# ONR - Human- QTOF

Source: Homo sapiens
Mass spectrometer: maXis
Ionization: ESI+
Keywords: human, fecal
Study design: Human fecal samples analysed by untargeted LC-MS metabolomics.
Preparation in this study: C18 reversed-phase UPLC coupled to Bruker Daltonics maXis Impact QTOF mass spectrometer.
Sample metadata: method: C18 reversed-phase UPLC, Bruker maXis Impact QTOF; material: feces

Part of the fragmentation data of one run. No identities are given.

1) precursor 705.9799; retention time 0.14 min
# +++ >40%
644.010
# ++ 10-40%
602.020; 645.017; 705.981
# + <10%
582.015

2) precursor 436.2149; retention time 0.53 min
# +++ >40%
140.068
# ++ 10-40%
169.097; 434.186
# + <10%
127.086; 141.073; 201.070; 392.179

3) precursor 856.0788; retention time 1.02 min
# +++ >40%
235.057; 644.015
# ++ 10-40%
233.080; 236.060
# + <10%
231.085; 239.125

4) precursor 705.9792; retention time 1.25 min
# +++ >40%
644.010
# ++ 10-40%
602.018; 705.973
# + <10%
622.020; 645.016

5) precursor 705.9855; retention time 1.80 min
# +++ >40%
644.012
# ++ 10-40%
602.025; 705.988
# + <10%
582.021; 603.028; 645.021; 685.990; 703.295

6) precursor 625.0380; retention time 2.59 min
# +++ >40%
622.029
# ++ 10-40%
540.006; 623.032

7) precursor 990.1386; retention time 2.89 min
# +++ >40%
369.116
# ++ 10-40%
370.116; 644.010

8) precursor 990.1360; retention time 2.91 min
# +++ >40%
369.116
# ++ 10-40%
370.119; 644.009

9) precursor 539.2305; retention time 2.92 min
# +++ >40%
539.230
# ++ 10-40%
421.167
# + <10%
261.090; 301.127; 303.087

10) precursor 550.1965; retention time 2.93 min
# +++ >40%
303.087
# ++ 10-40%
151.039; 304.090

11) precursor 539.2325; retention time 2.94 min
# +++ >40%
539.231
# ++ 10-40%
421.169
# + <10%
261.092; 303.090; 422.177; 521.231

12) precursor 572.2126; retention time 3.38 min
# +++ >40%
303.086
# ++ 10-40%
151.037; 304.090
# + <10%
193.049; 285.072; 305.089

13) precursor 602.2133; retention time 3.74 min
# +++ >40%
249.112
# ++ 10-40%
250.117; 397.124
# + <10%
443.170; 495.156; 590.202

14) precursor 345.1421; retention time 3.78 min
# +++ >40%
204.063; 345.143
# ++ 10-40%
146.057; 181.049; 207.048
# + <10%
107.052; 133.027; 144.044; 147.064; 158.058; 162.088; 229.074; 327.126

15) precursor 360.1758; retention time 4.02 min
# +++ >40%
162.063; 218.080; 245.069; 256.049; 261.043; 360.176
# ++ 10-40%
99.044; 137.060; 138.066; 144.081; 149.019; 182.048; 188.919; 357.665

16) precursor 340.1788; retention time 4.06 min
# +++ >40%
136.076; 164.072
# ++ 10-40%
137.077; 165.075; 182.082
# + <10%
145.063; 181.047; 183.087; 202.101; 204.036; 323.188; 340.183

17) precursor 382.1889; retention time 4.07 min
# +++ >40%
382.190
# ++ 10-40%
226.045
# + <10%
69.036; 87.047; 99.046; 138.091; 160.079; 164.072; 189.011; 228.026; 251.081; 260.127; 305.159; 375.195; 379.682

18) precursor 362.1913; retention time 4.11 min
# +++ >40%
362.192
# ++ 10-40%
89.060; 204.061; 252.085; 359.681
# + <10%
251.090

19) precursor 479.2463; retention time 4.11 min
# +++ >40%
479.247
# ++ 10-40%
476.236; 476.738
# + <10%
120.085; 180.101; 255.059; 267.052; 305.154; 393.210; 410.205; 439.121; 459.137; 477.232

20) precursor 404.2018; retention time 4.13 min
# +++ >40%
404.201
# + <10%
84.081; 152.061; 161.059; 183.076; 227.058; 234.070; 245.068; 343.094; 361.102; 373.089; 389.188; 391.194; 401.190; 401.701; 402.196

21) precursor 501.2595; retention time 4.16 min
# +++ >40%
501.259
# ++ 10-40%
498.250; 498.750
# + <10%
133.085; 140.072; 189.044; 207.054; 217.102; 233.072; 261.129; 277.102; 305.163; 349.190; 393.210; 476.240; 498.161; 499.199; 499.254

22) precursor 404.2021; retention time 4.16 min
# +++ >40%
404.200
# ++ 10-40%
374.096

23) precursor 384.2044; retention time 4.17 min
# +++ >40%
384.206
# ++ 10-40%
140.068
# + <10%
89.061; 177.113; 180.101; 181.048; 240.125; 260.152; 303.143; 382.187

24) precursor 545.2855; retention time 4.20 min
# +++ >40%
545.286
# ++ 10-40%
542.279
# + <10%
89.058; 99.042; 133.087; 140.067; 243.117; 269.146; 277.099; 385.130; 393.211; 542.779; 543.284

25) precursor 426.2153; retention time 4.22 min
# +++ >40%
426.214
# + <10%
151.110; 166.061; 181.056; 189.091; 220.027; 232.071; 256.052; 303.101; 304.141; 326.096; 331.216; 333.117; 363.119; 382.162; 406.222; 423.204; 423.237

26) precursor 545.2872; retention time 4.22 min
# +++ >40%
545.285
# ++ 10-40%
542.277
# + <10%
89.061; 113.062; 133.085; 137.062; 177.110; 181.052; 238.100; 261.131; 360.164; 361.175; 393.211; 520.261; 520.762; 542.779; 543.282; 543.783

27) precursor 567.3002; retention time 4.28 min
# +++ >40%
567.299
# ++ 10-40%
564.288
# + <10%
89.061; 133.085; 177.112; 217.103; 261.132; 277.095; 349.185; 383.158; 393.211; 437.236; 481.252; 499.192; 542.279; 564.792; 565.292; 565.793

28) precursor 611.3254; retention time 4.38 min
# +++ >40%
611.325
# ++ 10-40%
608.316
# + <10%
89.060; 133.087; 177.110; 217.102; 261.133; 305.153; 343.167; 344.170; 349.185; 393.208; 437.236; 467.245; 481.264; 608.816; 609.320; 609.823

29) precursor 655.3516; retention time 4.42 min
# +++ >40%
655.351
# ++ 10-40%
652.341
# + <10%
89.060; 133.087; 137.059; 166.087; 178.120; 180.102; 341.146; 349.187; 437.235; 481.257; 525.283; 630.320; 652.846; 653.247; 653.346; 653.834

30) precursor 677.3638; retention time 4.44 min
# +++ >40%
677.364
# ++ 10-40%
674.354
# + <10%
89.060; 133.085; 177.112; 261.135; 305.157; 349.180; 375.208; 437.250; 438.238; 481.265; 525.282; 639.199; 655.346; 674.857; 675.363; 675.852
